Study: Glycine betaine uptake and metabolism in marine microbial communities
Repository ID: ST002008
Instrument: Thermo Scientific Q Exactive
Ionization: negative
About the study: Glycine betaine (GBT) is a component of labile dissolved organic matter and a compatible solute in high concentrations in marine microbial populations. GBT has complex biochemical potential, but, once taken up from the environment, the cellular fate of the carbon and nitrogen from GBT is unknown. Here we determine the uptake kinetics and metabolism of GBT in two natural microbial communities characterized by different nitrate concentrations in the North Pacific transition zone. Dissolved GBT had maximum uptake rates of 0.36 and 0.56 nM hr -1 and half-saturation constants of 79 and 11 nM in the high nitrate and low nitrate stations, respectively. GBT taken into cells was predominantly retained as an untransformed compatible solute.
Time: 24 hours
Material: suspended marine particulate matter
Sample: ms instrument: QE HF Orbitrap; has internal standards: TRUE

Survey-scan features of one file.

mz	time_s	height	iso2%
136.0506	151	4.8e5	-
148.0506	151	4.4e5	-
111.0552	151	4.3e5	-
186.0778	151	4.2e5	-
124.0505	151	4.1e5	-
110.0348	151	3.3e5	-
189.0775	151	2.5e5	-
74.0234	151	2.3e5	-
65.9972	151	2.2e5	-
177.0774	151	2.1e5	-
108.0555	151	2.0e5	-
187.0969	151	1.9e5	-
228.9316	151	1.4e5	-
117.0909	151	9.2e4	-
120.0556	152	7.1e5	-
105.0446	152	6.2e5	-
121.0508	152	6.0e5	-
171.0666	152	6.0e5	-
198.0779	152	3.5e5	-
61.0267	152	3.4e5	-
150.0009	152	2.8e5	-
173.0818	152	2.8e5	-
202.0728	152	1.8e5	-
172.0621	152	1.7e5	-
239.1055	152	1.7e5	-
210.0780	152	1.7e5	-
216.0886	152	1.7e5	-
116.0243	152	1.7e5	-
201.0773	152	1.3e5	-
119.9936	153	2.3e5	-
61.0367	153	1.7e5	-
237.1343	153	1.5e5	-
189.1125	153	1.0e5	-
135.0441	154	3.7e5	-
61.0359	154	2.7e5	-
165.0401	154	1.8e5	-
213.0726	154	1.6e5	-
188.9386	154	1.6e5	-
87.0188	154	9.9e4	-
175.0617	155	2.2e5	-
61.0078	156	2.2e5	-
134.8936	156	1.6e5	-
227.2013	156	1.6e5	-
95.9790	156	1.5e5	-
60.8696	158	6.6e5	-
157.0861	158	4.6e5	-
227.9312	158	2.0e5	-
87.0075	158	1.6e5	-
239.1397	158	1.3e5	-
569.2649	160	5.2e5	-
167.0866	160	4.1e5	-
60.9570	160	2.6e5	-
92.0204	161	9.5e5	-
96.9589	161	8.6e5	-
171.0666	161	6.2e5	-
169.0863	161	6.1e5	-
130.0400	161	5.8e5	-
185.0815	161	5.0e5	-
146.0713	161	2.8e5	-
88.0028	161	1.8e5	-
143.0703	161	5.9e5	-
487.3059	161	4.1e5	-
88.0392	161	3.4e5	-
201.1128	161	2.4e5	-
187.0970	161	1.8e5	-
489.3026	161	1.8e5	-
285.1260	161	1.5e5	-
311.1690	161	1.2e5	-
121.0752	162	6.1e5	-
129.0546	162	4.3e5	-
312.1704	162	3.6e5	-
60.9566	162	3.4e5	-
486.9219	162	3.0e5	-
140.0094	162	2.9e5	-
261.1364	162	2.1e5	-
241.1445	162	1.9e5	-
243.1600	163	3.7e5	-
288.1565	163	2.2e5	-
226.1577	163	1.7e5	-
214.0804	164	1.8e5	-
63.9994	164	1.4e5	-
141.0004	164	1.3e5	-
136.0505	166	4.1e5	-
186.1128	166	1.7e5	-
107.0239	167	2.1e5	-
90.9701	167	1.9e5	-
173.0460	167	1.8e5	-
161.0824	167	1.2e5	-
91.0289	169	9.8e5	-
120.0556	169	7.1e5	-
131.0353	169	6.2e5	-
105.0446	169	6.1e5	-
121.0508	169	5.5e5	-
157.0511	169	5.4e5	-
130.0400	169	5.2e5	-
133.0509	169	4.9e5	-
148.0506	169	4.0e5	-
163.0616	169	4.0e5	-
150.0663	169	3.7e5	-
198.0779	169	3.1e5	-
172.0621	169	2.8e5	-
162.0665	169	2.3e5	-
138.0662	169	2.3e5	-
190.0727	169	2.1e5	-
162.0777	169	2.1e5	-
200.0936	169	2.0e5	-
225.0890	169	1.7e5	-
174.0777	169	1.7e5	-
188.0929	169	1.7e5	-
183.0668	169	1.5e5	-
119.0603	169	1.4e5	-
93.0082	169	1.3e5	-
204.0886	169	1.1e5	-
145.0509	170	7.5e5	-
171.0668	170	5.3e5	-
118.0399	170	4.4e5	-
61.0038	170	4.3e5	-
164.0344	170	2.6e5	-
144.0557	170	2.5e5	-
177.0774	170	2.1e5	-
146.0715	170	2.0e5	-
184.0622	170	1.4e5	-
146.0349	170	1.3e5	-
116.0243	170	1.0e5	-
227.9298	171	2.0e5	-
121.0395	171	1.1e5	-
80.0105	172	1.9e5	-
95.9790	172	1.3e5	-
185.0086	172	1.2e5	-
118.9257	172	1.0e5	-
82.0398	172	7.0e5	-
61.0271	172	2.9e5	-
97.0395	172	1.7e5	-
294.9036	172	1.0e5	-
61.0173	173	7.4e5	-
82.0286	173	5.6e5	-
124.0506	173	3.0e5	-
96.0079	173	1.5e5	-
72.9919	173	1.1e5	-
60.9670	175	8.9e5	-
133.9907	175	3.3e5	-
193.0501	175	1.3e5	-
123.9009	175	1.2e5	-
137.0346	176	1.3e5	-
311.1690	176	1.3e5	-
239.1130	176	9.3e4	-
89.0231	176	9.0e4	-
115.0389	177	1.5e5	-
137.9395	179	1.7e5	-
194.9053	181	3.1e5	-
87.0076	181	1.2e5	-
132.0557	183	9.6e5	-
61.0073	183	2.3e5	-
189.0770	183	1.9e5	-
65.9972	184	3.1e5	-
227.9269	184	2.2e5	-
196.9099	184	1.6e5	-
60.9671	186	7.1e5	-
60.9790	186	3.6e5	-
61.9983	186	2.0e5	-
157.0511	188	9.3e5	-
118.0399	188	9.2e5	-
105.0446	188	8.8e5	-
163.0617	188	7.7e5	-
159.0667	188	6.5e5	-
147.0667	188	6.4e5	-
146.0714	188	5.5e5	-
177.0774	188	3.3e5	-
95.9789	188	1.6e5	-
60.8696	189	6.5e5	-
378.9645	189	1.2e5	-
122.9664	190	1.5e5	-
61.0165	191	8.9e5	-
61.0268	191	3.4e5	-
63.9994	191	1.6e5	-
228.9316	193	2.6e5	-
239.1398	193	1.2e5	-
82.0398	197	9.3e5	-
65.0133	197	7.2e5	-
82.0286	197	6.2e5	-
325.1846	199	1.2e5	-
213.0727	199	1.7e5	-
87.0076	199	1.1e5	-
88.0027	199	1.0e5	-
188.9388	200	1.8e5	-
99.9246	200	9.8e4	-
92.0242	201	9.3e5	-
131.0352	201	5.6e5	-
95.0239	201	4.8e5	-
74.0234	201	1.7e5	-
60.8695	202	7.4e5	-
128.0342	202	9.7e4	-
239.1128	202	8.2e4	-
227.2013	203	1.6e5	-
130.0630	204	2.5e5	-
60.9734	204	1.9e5	-
60.8695	205	6.1e5	-
227.9267	205	1.8e5	-
154.0864	205	1.2e5	-
239.1399	205	1.2e5	-
121.0507	206	9.0e5	-
148.0507	206	8.4e5	-
136.0506	206	8.3e5	-
68.0130	206	8.1e5	-
105.0446	206	7.9e5	-
163.0616	206	7.9e5	-
133.0509	206	7.1e5	-
123.0552	206	6.8e5	-
171.0667	206	6.6e5	-
130.0400	206	6.5e5	-
150.0663	206	5.6e5	-
147.0666	206	5.1e5	-
138.0661	206	4.6e5	-
125.0345	206	3.9e5	-
198.0778	206	3.2e5	-
60.9569	206	3.1e5	-
162.0665	206	3.0e5	-
162.9592	206	2.3e5	-
189.0774	206	2.1e5	-
87.0188	206	1.2e5	-
239.1062	206	1.1e5	-
311.1689	207	1.9e5	-
560.8762	207	1.4e5	-
60.8696	208	6.7e5	-
110.9746	208	5.7e5	-
61.0173	209	6.7e5	-
122.9664	209	1.3e5	-
61.0100	211	2.1e5	-
141.0004	211	1.2e5	-
96.9762	211	1.0e5	-
84.9500	213	2.1e5	-
61.0031	213	4.2e5	-
136.0505	214	9.6e5	-
110.0348	214	9.3e5	-
111.0552	214	9.3e5	-
121.0508	214	9.2e5	-
123.0553	214	9.1e5	-
105.0446	214	8.8e5	-
148.0506	214	8.6e5	-
124.0505	214	8.0e5	-
159.0667	214	8.0e5	-
133.0509	214	8.0e5	-
130.0400	214	7.9e5	-
150.0663	214	7.9e5	-
186.0778	214	7.7e5	-
157.0511	214	7.2e5	-
81.0446	214	7.0e5	-
131.0353	214	6.9e5	-
95.0239	214	6.6e5	-
118.0399	214	6.6e5	-
122.0348	214	6.3e5	-
134.0349	214	6.3e5	-
138.0662	214	5.8e5	-
107.0239	214	5.5e5	-
173.0824	214	5.3e5	-
99.0188	214	5.2e5	-
108.0555	214	4.4e5	-
96.0555	214	4.2e5	-
97.0395	214	3.5e5	-
161.0824	214	3.3e5	-
114.0185	214	3.3e5	-
162.0777	214	3.0e5	-
100.0392	214	2.8e5	-
121.0396	214	2.1e5	-
137.0346	214	1.6e5	-
74.0235	214	1.5e5	-
61.0271	215	2.6e5	-
82.9529	216	4.5e5	-
186.0063	216	2.8e5	-
60.9792	217	3.5e5	-
102.0548	218	1.3e5	-
80.9156	218	1.1e5	-
281.2486	219	8.3e4	-
92.0494	222	1.3e5	-
227.2013	223	1.4e5	-
96.9589	223	1.2e5	-
227.9235	224	1.6e5	-
238.1275	225	1.3e5	-
213.0117	226	2.5e5	-
87.0075	227	1.9e5	-
99.9246	228	1.3e5	-
88.0027	228	1.3e5	-
133.0509	228	5.0e5	-
175.0618	228	2.4e5	-
337.9062	230	9.0e5	-
61.0025	230	5.5e5	-
137.9395	230	1.4e5	-
281.2485	230	1.2e5	-
61.0367	231	1.7e5	-
129.0911	231	1.6e5	-
239.1399	231	1.6e5	-
123.9009	232	9.7e4	-
145.0510	233	5.7e5	-
68.0130	233	3.8e5	-
138.0662	233	2.8e5	-
110.0348	233	2.8e5	-
162.0776	233	1.7e5	-
121.0396	233	1.2e5	-
92.0493	233	9.8e4	-
61.0269	234	3.3e5	-
122.9664	234	1.7e5	-
61.0094	234	1.5e5	-
145.0861	234	1.1e5	-
60.9569	235	2.6e5	-
173.0824	236	2.3e5	-
103.0389	236	1.3e5	-
186.1130	237	1.3e5	-
61.0173	238	6.4e5	-
72.0079	238	1.8e5	-
357.0617	239	1.5e5	-
325.1847	239	1.2e5	-
87.0188	239	9.3e4	-
126.9039	240	9.9e5	-
102.0549	240	1.1e5	-
157.0114	242	1.2e5	-
61.0358	244	3.1e5	-
61.0270	244	2.9e5	-
92.0494	244	1.7e5	-
61.0065	245	1.6e5	-
154.0864	245	1.3e5	-
145.0509	246	7.7e5	-
120.0556	246	7.0e5	-
92.0242	246	5.8e5	-
105.0446	246	5.7e5	-
131.0353	246	5.2e5	-
130.0400	246	5.2e5	-
133.0509	246	4.5e5	-
159.0668	246	4.1e5	-
173.0824	246	2.0e5	-
194.0755	247	1.0e5	-
61.0045	248	2.7e5	-
115.0389	249	4.2e5	-
61.9830	249	2.4e5	-
96.9589	249	1.6e5	-
63.9994	249	1.5e5	-
60.8695	250	8.2e5	-
63.9912	250	2.4e5	-
161.9127	250	1.8e5	-
117.0185	250	1.4e5	-
325.1841	250	1.2e5	-
61.0022	251	9.0e5	-
129.0596	251	1.5e5	-
60.9667	253	8.4e5	-
211.9463	253	2.5e5	-
213.0728	253	1.6e5	-
96.9762	254	9.5e4	-
60.9731	255	1.7e5	-
72.0079	255	1.6e5	-
120.0556	256	9.9e5	-
130.0399	256	9.1e5	-
171.0667	256	9.0e5	-
131.0353	256	8.3e5	-
118.0400	256	7.8e5	-
105.0446	256	7.7e5	-
121.0508	256	7.5e5	-
157.0510	256	6.9e5	-
133.0509	256	6.7e5	-
147.0665	256	6.0e5	-
136.0506	256	5.9e5	-
163.0616	256	5.9e5	-
92.0242	256	5.9e5	-
148.0506	256	5.8e5	-
134.0349	256	5.4e5	-
123.0553	256	4.8e5	-
162.0664	256	3.7e5	-
81.0446	256	3.4e5	-
560.8758	256	1.8e5	-
61.0035	258	5.0e5	-
92.0493	258	1.5e5	-
227.9184	259	2.1e5	-
281.2485	260	1.2e5	-
130.0400	261	7.4e5	-
114.9350	261	6.4e5	-
157.0510	261	5.5e5	-
175.0618	261	3.3e5	-
239.1059	261	2.0e5	-
95.0239	264	2.4e5	-
108.0555	264	1.5e5	-
111.0188	264	1.1e5	-
65.0133	265	7.5e5	-
82.0398	265	7.4e5	-
82.0286	265	4.2e5	-
68.0130	265	3.9e5	-
111.0552	265	3.4e5	-
110.0348	265	2.6e5	-
122.0348	265	2.6e5	-
138.0662	265	2.3e5	-
154.0865	265	1.4e5	-
102.0548	266	1.1e5	-
120.0556	267	9.5e5	-
131.0353	267	8.9e5	-
121.0508	267	8.7e5	-
130.0400	267	8.3e5	-
118.0399	267	7.5e5	-
171.0668	267	6.8e5	-
133.0509	267	6.1e5	-
186.0779	267	6.0e5	-
105.0446	267	6.0e5	-
157.0510	267	5.8e5	-
239.1399	268	1.1e5	-
